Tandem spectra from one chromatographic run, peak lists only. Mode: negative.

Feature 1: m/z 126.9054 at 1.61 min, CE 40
70.0415   8 | 114.9784   9 | 126.9055   1000

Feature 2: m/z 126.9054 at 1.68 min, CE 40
66.9763   7 | 126.9055   1000

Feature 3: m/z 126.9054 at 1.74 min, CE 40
85.8920   8 | 120.9031   8 | 126.9055   1000

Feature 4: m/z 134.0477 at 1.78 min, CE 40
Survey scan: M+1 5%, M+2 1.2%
65.0146   10 | 92.0257   117 | 107.0366   329 | 134.0477   1000

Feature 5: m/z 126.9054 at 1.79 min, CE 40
55.0653   8 | 126.9055   1000

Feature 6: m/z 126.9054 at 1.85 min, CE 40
53.9890   8 | 54.9649   7 | 73.0929   8 | 88.9398   7 | 126.9054   1000

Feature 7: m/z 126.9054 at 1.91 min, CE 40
54.0000   8 | 63.9684   9 | 117.0922   8 | 125.0355   7 | 126.9055   1000

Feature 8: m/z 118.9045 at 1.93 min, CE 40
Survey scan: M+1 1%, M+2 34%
56.9822   250 | 59.0140   248 | 70.8831   185 | 72.9934   318 | 75.0089   271 | 103.1386   197 | 118.9043   1000

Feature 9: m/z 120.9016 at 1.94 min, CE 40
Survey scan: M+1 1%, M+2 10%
94.0300   1000 | 114.1178   205 | 120.9014   576

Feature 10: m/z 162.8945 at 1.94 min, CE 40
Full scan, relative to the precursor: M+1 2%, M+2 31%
118.9045   1000 | 162.8943   93

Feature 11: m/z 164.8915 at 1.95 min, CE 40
56.0159   66 | 120.9016   1000 | 154.9556   67

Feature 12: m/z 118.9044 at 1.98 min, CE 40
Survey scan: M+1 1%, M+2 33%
55.5990   140 | 77.5467   171 | 110.7197   162 | 118.9045   1000

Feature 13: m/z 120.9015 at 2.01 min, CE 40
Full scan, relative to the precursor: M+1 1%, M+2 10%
52.5429   216 | 52.6132   256 | 65.7289   202 | 82.5231   298 | 94.0300   812 | 98.4216   234 | 108.4697   264 | 120.9016   1000

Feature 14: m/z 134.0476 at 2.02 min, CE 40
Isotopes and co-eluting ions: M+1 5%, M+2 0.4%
65.0146   25 | 92.0257   357 | 107.0367   324 | 134.0477   1000

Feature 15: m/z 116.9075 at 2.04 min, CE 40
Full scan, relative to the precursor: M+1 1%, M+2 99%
94.9021   146 | 99.8702   181 | 116.9075   1000

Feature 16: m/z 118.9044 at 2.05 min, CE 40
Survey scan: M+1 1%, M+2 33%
58.9575   156 | 59.0402   168 | 64.0043   161 | 67.0244   142 | 75.0087   183 | 87.0615   192 | 115.0851   184 | 118.9044   1000

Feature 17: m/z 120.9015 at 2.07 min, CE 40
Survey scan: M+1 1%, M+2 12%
63.0469   286 | 79.0671   205 | 94.0301   1000 | 104.9573   251 | 114.1247   212 | 120.9015   845

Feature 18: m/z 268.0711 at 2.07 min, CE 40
92.0257   63 | 93.0289   34 | 126.0314   32 | 135.0317   1000 | 136.0288   255 | 136.0350   895

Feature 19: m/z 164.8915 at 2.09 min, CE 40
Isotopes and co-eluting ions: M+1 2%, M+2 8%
120.9017   1000 | 121.0298   238 | 158.9690   184

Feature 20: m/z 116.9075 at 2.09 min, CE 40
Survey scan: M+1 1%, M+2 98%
73.0297   1000 | 99.9259   305 | 116.9075   832

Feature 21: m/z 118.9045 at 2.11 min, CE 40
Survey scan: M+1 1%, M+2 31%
59.0140   264 | 63.9316   246 | 64.9512   230 | 71.0069   250 | 75.0090   494 | 80.0585   284 | 118.9046   1000

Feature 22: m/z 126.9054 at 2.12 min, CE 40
61.0140   8 | 126.9055   1000

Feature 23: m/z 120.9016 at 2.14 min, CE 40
63.9956   154 | 67.9232   186 | 94.0300   1000

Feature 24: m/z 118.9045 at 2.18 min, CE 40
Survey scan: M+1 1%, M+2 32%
59.5567   923 | 75.0089   885 | 98.1317   781 | 116.8268   1000

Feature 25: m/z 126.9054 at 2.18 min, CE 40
60.9258   7 | 126.9055   1000

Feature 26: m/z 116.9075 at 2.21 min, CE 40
73.0295   1000 | 96.9113   424

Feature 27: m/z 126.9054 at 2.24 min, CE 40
73.9993   7 | 80.0627   8 | 85.0214   8 | 126.9055   1000

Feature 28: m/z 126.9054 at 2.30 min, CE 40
105.9645   10 | 112.8673   8 | 124.1451   7 | 126.9054   1000

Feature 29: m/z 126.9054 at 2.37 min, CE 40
55.0128   8 | 66.9149   7 | 75.9683   7 | 85.0929   7 | 126.9055   1000

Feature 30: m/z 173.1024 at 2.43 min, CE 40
74.0160   80 | 76.9701   41 | 79.9575   102 | 106.9811   67 | 154.9480   1000 | 155.9475   59 | 156.0759   269 | 173.1023   159

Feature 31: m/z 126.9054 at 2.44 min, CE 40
123.0035   7 | 126.9055   1000

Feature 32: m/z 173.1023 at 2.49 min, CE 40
74.0160   108 | 76.9702   45 | 79.9576   109 | 106.9811   61 | 154.9479   1000 | 155.9476   52 | 156.0759   279 | 173.1024   179

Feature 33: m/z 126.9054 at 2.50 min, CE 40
74.0127   6 | 75.0092   7 | 88.8751   7 | 126.9054   1000

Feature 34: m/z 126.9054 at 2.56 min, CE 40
99.0359   8 | 126.9055   1000

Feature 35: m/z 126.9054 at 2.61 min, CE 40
54.0712   6 | 58.9418   7 | 91.0594   7 | 108.8863   6 | 114.1518   7 | 126.9054   1000

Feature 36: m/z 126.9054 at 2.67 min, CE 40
52.9716   7 | 63.9310   6 | 78.9586   6 | 126.9055   1000

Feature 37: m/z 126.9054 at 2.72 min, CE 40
56.9752   6 | 126.9054   1000

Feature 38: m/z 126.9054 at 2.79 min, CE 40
50.9844   7 | 57.0319   7 | 64.0315   7 | 109.1436   7 | 126.9054   1000

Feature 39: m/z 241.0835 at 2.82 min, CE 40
50.9721   58 | 57.0346   58 | 135.1392   81 | 150.9160   1000 | 151.0518   113 | 162.8941   906 | 166.9109   115 | 168.9266   428 | 194.9058   302 | 208.9807   83 | 212.9158   337 | 241.0834   393

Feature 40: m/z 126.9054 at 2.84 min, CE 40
119.9377   7 | 126.9055   1000

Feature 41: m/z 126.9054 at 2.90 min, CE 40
70.0477   6 | 82.9962   8 | 112.9989   7 | 126.9055   1000

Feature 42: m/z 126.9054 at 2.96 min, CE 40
51.9525   8 | 80.1001   8 | 105.0418   9 | 126.9055   1000

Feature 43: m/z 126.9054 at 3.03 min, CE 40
53.9755   6 | 54.9005   8 | 98.9843   7 | 108.1187   7 | 126.9055   1000

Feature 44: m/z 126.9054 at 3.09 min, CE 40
79.9000   7 | 126.9055   1000

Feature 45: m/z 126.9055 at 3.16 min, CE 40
101.9086   7 | 126.9054   1000

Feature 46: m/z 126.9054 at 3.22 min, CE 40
77.9763   8 | 94.8571   7 | 97.8871   6 | 126.9055   1000

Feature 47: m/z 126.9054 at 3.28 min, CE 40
60.8914   7 | 69.9163   7 | 126.9055   1000

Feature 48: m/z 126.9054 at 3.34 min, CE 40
93.1150   7 | 126.9055   1000

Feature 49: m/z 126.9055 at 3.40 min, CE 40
62.9227   7 | 97.9386   6 | 113.9858   7 | 126.9055   1000

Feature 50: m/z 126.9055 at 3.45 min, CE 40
81.0454   6 | 101.0947   6 | 126.9055   1000

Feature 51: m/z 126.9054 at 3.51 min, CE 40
56.9057   7 | 122.9162   7 | 126.9055   1000

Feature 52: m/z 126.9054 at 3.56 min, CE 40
60.9394   6 | 77.0184   6 | 81.8741   6 | 126.9055   1000

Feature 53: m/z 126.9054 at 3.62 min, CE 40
81.0354   7 | 94.8777   7 | 106.8940   7 | 126.9055   1000

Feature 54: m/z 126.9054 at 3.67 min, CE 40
50.9524   7 | 63.4087   10 | 126.9055   1000

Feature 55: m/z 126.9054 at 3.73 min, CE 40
61.0905   8 | 89.0883   9 | 125.1452   9 | 126.9055   1000

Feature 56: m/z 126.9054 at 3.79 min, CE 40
58.9387   7 | 71.0876   8 | 126.9055   1000

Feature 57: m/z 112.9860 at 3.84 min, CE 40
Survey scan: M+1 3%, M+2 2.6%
68.9958   1000

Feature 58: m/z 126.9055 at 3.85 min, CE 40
126.8818   11 | 126.9055   1000 | 127.0155   18 | 127.0410   8

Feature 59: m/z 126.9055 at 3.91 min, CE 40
102.0222   7 | 126.9055   1000

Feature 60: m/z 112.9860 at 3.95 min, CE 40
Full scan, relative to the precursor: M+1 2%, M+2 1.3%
68.9959   1000

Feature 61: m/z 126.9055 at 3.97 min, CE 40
94.0109   8 | 123.1171   9 | 126.9055   1000

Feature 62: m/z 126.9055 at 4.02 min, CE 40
104.1265   7 | 126.9055   1000

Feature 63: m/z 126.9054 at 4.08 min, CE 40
55.0361   9 | 82.8837   8 | 90.9479   8 | 92.1284   9 | 126.9055   1000

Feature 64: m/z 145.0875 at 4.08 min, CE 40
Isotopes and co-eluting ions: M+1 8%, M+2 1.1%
74.9375   48 | 99.0819   1000 | 145.0875   465

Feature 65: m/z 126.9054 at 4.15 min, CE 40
83.9717   8 | 126.9055   1000

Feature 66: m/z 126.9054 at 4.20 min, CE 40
98.0504   7 | 126.9055   1000

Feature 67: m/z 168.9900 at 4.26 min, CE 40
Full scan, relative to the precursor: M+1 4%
50.6016   47 | 106.9124   112 | 110.2559   45 | 168.9900   1000

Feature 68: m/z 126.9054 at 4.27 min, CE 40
53.0805   7 | 61.9683   7 | 126.9055   1000

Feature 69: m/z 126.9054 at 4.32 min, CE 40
107.0633   7 | 126.9054   1000

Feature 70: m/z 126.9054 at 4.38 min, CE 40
75.0499   7 | 126.9055   1000

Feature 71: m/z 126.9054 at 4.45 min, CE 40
126.8815   23 | 126.9055   1000 | 127.0154   16

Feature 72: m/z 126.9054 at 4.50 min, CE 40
82.0377   6 | 126.9055   1000

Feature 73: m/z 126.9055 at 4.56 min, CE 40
62.9400   8 | 66.9279   8 | 73.9952   9 | 77.0398   8 | 110.8999   8 | 126.9055   1000

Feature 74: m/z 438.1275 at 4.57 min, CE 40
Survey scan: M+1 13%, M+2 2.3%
61.9884   1000

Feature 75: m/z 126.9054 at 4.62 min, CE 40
70.9154   7 | 79.9621   8 | 126.9054   1000

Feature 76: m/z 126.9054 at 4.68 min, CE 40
57.0343   8 | 57.9113   8 | 119.8534   7 | 126.9055   1000

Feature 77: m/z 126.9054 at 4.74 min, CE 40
52.9895   8 | 76.8951   7 | 82.0923   8 | 120.8898   8 | 126.9055   1000

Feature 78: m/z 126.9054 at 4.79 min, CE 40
57.0597   6 | 64.9247   8 | 87.9824   9 | 91.9599   7 | 126.9055   1000

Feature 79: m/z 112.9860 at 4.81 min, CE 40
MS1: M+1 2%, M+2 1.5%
68.9959   1000

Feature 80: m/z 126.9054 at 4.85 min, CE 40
75.9859   8 | 90.1145   8 | 96.8722   7 | 126.9055   1000

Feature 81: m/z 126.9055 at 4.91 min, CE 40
75.9932   8 | 85.0823   7 | 126.9055   1000

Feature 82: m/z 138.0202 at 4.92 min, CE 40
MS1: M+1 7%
108.0221   566 | 138.0202   1000

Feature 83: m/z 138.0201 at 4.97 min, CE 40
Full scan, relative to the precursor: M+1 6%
53.3311   24 | 61.7542   23 | 94.8263   22 | 108.0220   504 | 138.0201   1000

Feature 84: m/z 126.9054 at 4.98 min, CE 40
94.0637   7 | 113.0108   8 | 126.9055   1000

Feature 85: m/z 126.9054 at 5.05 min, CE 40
98.9408   8 | 105.1288   8 | 126.9055   1000

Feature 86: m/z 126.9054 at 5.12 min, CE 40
126.8817   34 | 126.9055   1000

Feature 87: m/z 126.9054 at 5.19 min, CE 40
54.0670   11 | 67.9352   9 | 71.1013   9 | 75.9332   9 | 84.0359   9 | 89.0591   8 | 126.9054   1000

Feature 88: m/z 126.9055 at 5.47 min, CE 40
56.0729   9 | 68.9965   8 | 126.9055   1000

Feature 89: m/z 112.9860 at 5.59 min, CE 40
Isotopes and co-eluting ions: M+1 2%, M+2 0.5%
68.9958   1000

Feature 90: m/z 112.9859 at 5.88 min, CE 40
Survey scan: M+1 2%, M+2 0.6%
68.9959   1000

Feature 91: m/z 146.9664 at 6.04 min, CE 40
58.9589   40 | 61.9884   1000 | 65.0964   42 | 87.9255   170 | 102.9491   271 | 118.9665   78 | 123.9469   157

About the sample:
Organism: Homo sapiens
Acquired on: Thermo Q Exactive HF-X Orbitrap
Method: reversed phase C18, negative mode
Treatment: beta-glucan plus physiologic carbon sources
Material: monocytes (cultured cells)
Sample: sample source: Cultured cells; chromatography: Reversed phase; ACQUITY UPLC BEH C18 (100 x 2.1mm,1.7um)
Dataset: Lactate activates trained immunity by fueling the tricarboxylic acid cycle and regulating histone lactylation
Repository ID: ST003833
